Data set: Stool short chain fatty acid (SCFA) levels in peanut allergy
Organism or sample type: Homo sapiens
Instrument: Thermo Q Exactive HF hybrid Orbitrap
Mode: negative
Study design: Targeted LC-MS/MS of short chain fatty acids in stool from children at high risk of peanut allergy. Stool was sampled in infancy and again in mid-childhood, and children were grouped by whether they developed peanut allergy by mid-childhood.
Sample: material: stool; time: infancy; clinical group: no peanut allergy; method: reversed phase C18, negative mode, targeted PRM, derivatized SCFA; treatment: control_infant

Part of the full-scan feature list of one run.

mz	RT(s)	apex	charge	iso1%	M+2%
377.045	587	7.1e3	-	-	-
257.026	587	7.1e3	-	-	-
248.080	587	6.6e3	-	-	-
329.007	587	6.8e3	-	-	-
196.885	587	6.1e3	-	-	-
261.893	587	6.1e3	-	-	-
159.938	587	5.8e3	-	-	-
261.000	587	5.5e3	-	-	-
375.239	587	8.6e3	-	-	-
286.993	587	5.7e3	-	-	-
248.997	588	2.6e4	-	-	-
379.004	588	6.8e3	-	-	-
216.013	588	6.3e3	-	-	-
377.989	588	5.6e3	-	-	-
351.988	588	2.0e4	-	-	-
380.984	588	7.4e3	-	-	-
316.987	588	6.9e3	-	-	-
184.895	588	6.7e3	-	-	-
153.868	588	9.3e3	-	-	-
425.026	588	7.5e3	-	-	-
466.998	588	7.1e3	-	-	-
235.049	588	6.7e3	-	-	-
262.995	588	6.1e3	-	-	-
348.045	589	2.5e4	-	-	-
371.923	589	1.6e4	-	-	-
166.014	589	1.5e4	-	-	-
154.995	589	1.0e4	-	-	-
164.928	589	9.0e3	-	-	-
318.085	589	8.5e3	-	-	-
399.026	589	8.0e3	-	-	-
207.957	589	6.7e3	-	-	-
227.967	589	5.7e3	-	-	-
369.955	589	2.4e4	-	-	-
298.888	589	6.8e3	-	-	-
173.081	589	6.5e3	-	-	-
154.898	589	6.1e3	-	-	-
299.053	589	9.6e3	-	-	-
371.952	589	9.5e3	-	-	-
326.017	589	5.9e3	-	-	-
159.893	590	9.7e3	-	-	-
396.892	590	8.2e3	-	-	-
251.031	590	7.1e3	-	-	-
249.964	590	5.9e3	-	-	-
235.862	590	1.4e4	-	-	-
180.899	590	8.3e3	-	-	-
265.031	590	7.0e3	-	-	-
171.066	590	6.5e3	-	-	-
302.991	590	6.5e3	-	-	-
185.003	590	9.2e3	-	-	-
174.926	590	7.4e3	-	-	-
230.988	590	7.4e3	-	-	-
174.914	590	7.1e3	-	-	-
356.831	590	7.0e3	-	-	-
243.947	590	6.8e3	-	-	-
359.999	590	6.5e3	-	-	-
272.094	590	1.3e4	-	-	-
305.003	590	7.9e3	-	-	-
352.988	590	7.5e3	-	-	-
259.934	590	7.3e3	-	-	-
362.942	590	6.4e3	-	-	-
230.900	590	6.2e3	-	-	-
155.873	591	1.1e4	-	-	-
186.929	591	6.8e3	-	-	-
234.934	591	6.5e3	-	-	-
247.924	591	5.9e3	-	-	-
368.977	591	2.7e4	-	-	-
321.121	591	2.0e4	-	-	-
275.115	591	1.8e4	-	-	-
197.060	591	1.0e4	-	-	-
254.990	591	9.4e3	-	-	-
228.964	591	7.5e3	-	-	-
338.076	591	2.7e4	-	-	-
316.094	591	2.4e4	-	-	-
170.987	591	1.1e4	-	-	-
184.889	591	9.1e3	-	-	-
174.998	591	9.0e3	-	-	-
191.019	591	8.2e3	-	-	-
203.013	591	7.4e3	-	-	-
242.990	591	7.0e3	-	-	-
256.890	591	6.9e3	-	-	-
367.040	591	6.1e3	-	-	-
314.874	591	5.9e3	-	-	-
437.007	591	5.6e3	-	-	-
271.086	592	3.2e4	-	-	-
388.025	592	1.5e4	-	-	-
384.082	592	8.4e3	-	-	-
302.991	592	7.6e3	-	-	-
312.248	592	6.2e3	-	-	-
273.001	592	1.5e4	-	-	-
221.903	592	9.4e3	-	-	-
261.000	592	6.3e3	-	-	-
234.762	592	1.4e4	-	-	-
224.979	592	9.5e3	-	-	-
185.027	592	7.4e3	-	-	-
228.909	592	6.8e3	-	-	-
427.022	592	6.4e3	-	-	-
235.991	593	1.3e4	-	-	-
251.015	593	1.1e4	-	-	-
230.909	593	7.5e3	-	-	-
405.001	593	7.0e3	-	-	-
236.979	593	6.7e3	-	-	-
377.025	593	5.6e3	-	-	-
216.993	593	1.0e4	-	-	-
266.990	593	8.6e3	-	-	-
345.038	593	7.8e3	-	-	-
435.008	593	7.7e3	-	-	-
163.941	593	7.0e3	-	-	-
365.141	593	6.6e3	-	-	-
159.938	593	7.5e3	-	-	-
199.001	593	6.7e3	-	-	-
406.021	593	6.7e3	-	-	-
257.026	593	6.4e3	-	-	-
361.014	593	6.2e3	-	-	-
166.050	593	7.5e3	-	-	-
259.934	593	6.9e3	-	-	-
161.893	593	6.7e3	-	-	-
329.007	593	6.6e3	-	-	-
207.005	593	6.4e3	-	-	-
209.919	593	6.1e3	-	-	-
435.028	593	6.0e3	-	-	-
282.954	594	8.2e3	-	-	-
219.845	594	8.2e3	-	-	-
197.076	594	7.9e3	-	-	-
212.997	594	7.0e3	-	-	-
228.964	594	5.9e3	-	-	-
304.915	594	9.9e3	-	-	-
174.997	594	9.0e3	-	-	-
199.001	594	7.9e3	-	-	-
443.017	594	7.1e3	-	-	-
154.898	594	6.4e3	-	-	-
346.998	594	7.6e3	-	-	-
154.918	594	7.4e3	-	-	-
174.915	594	6.7e3	-	-	-
234.158	594	7.0e3	-	-	-
166.014	594	7.0e3	-	-	-
392.005	595	7.3e3	-	-	-
272.997	595	6.1e3	-	-	-
287.906	595	6.0e3	-	-	-
298.157	595	2.5e4	-	-	-
170.987	595	1.0e4	-	-	-
330.900	595	8.4e3	-	-	-
352.988	595	8.1e3	-	-	-
227.967	595	5.8e3	-	-	-
186.929	595	5.6e3	-	-	-
161.913	595	5.5e3	-	-	-
235.990	595	1.4e4	-	-	-
237.925	595	7.3e3	-	-	-
248.080	595	7.0e3	-	-	-
176.952	595	6.8e3	-	-	-
234.934	595	6.5e3	-	-	-
406.021	595	5.6e3	-	-	-
164.895	595	5.5e3	-	-	-
187.038	596	6.4e3	-	-	-
272.899	596	6.4e3	-	-	-
274.993	596	6.3e3	-	-	-
439.004	596	5.6e3	-	-	-
251.051	596	6.9e3	-	-	-
184.895	596	6.8e3	-	-	-
254.892	596	6.3e3	-	-	-
327.005	597	7.6e3	-	-	-
251.031	597	7.6e3	-	-	-
185.027	597	7.6e3	-	-	-
299.149	597	7.4e3	-	-	-
295.002	597	7.1e3	-	-	-
208.073	597	5.5e3	-	-	-
383.052	597	7.9e3	-	-	-
377.045	597	6.9e3	-	-	-
174.914	597	6.9e3	-	-	-
431.033	597	6.3e3	-	-	-
311.834	598	7.2e3	-	-	-
185.003	598	6.4e3	-	-	-
174.998	598	8.2e3	-	-	-
356.980	598	7.1e3	-	-	-
342.984	598	6.6e3	-	-	-
226.918	598	6.4e3	-	-	-
163.941	598	6.2e3	-	-	-
466.998	598	6.1e3	-	-	-
247.924	598	6.0e3	-	-	-
393.020	598	8.0e3	-	-	-
366.984	598	6.1e3	-	-	-
345.019	598	5.9e3	-	-	-
338.826	598	2.4e4	-	-	-
342.822	598	2.2e4	-	-	-
303.218	598	1.2e4	-	-	-
191.019	598	8.3e3	-	-	-
257.026	598	7.2e3	-	-	-
364.878	598	6.4e3	-	-	-
312.990	598	6.3e3	-	-	-
159.938	598	5.8e3	-	-	-
251.093	599	7.5e3	-	-	-
362.942	599	6.5e3	-	-	-
259.934	599	7.7e3	-	-	-
189.955	599	6.8e3	-	-	-
302.992	599	6.6e3	-	-	-
425.026	599	6.6e3	-	-	-
256.939	599	6.4e3	-	-	-
174.926	599	6.3e3	-	-	-
352.988	599	6.0e3	-	-	-
343.064	599	5.9e3	-	-	-
280.983	599	2.1e4	-	-	-
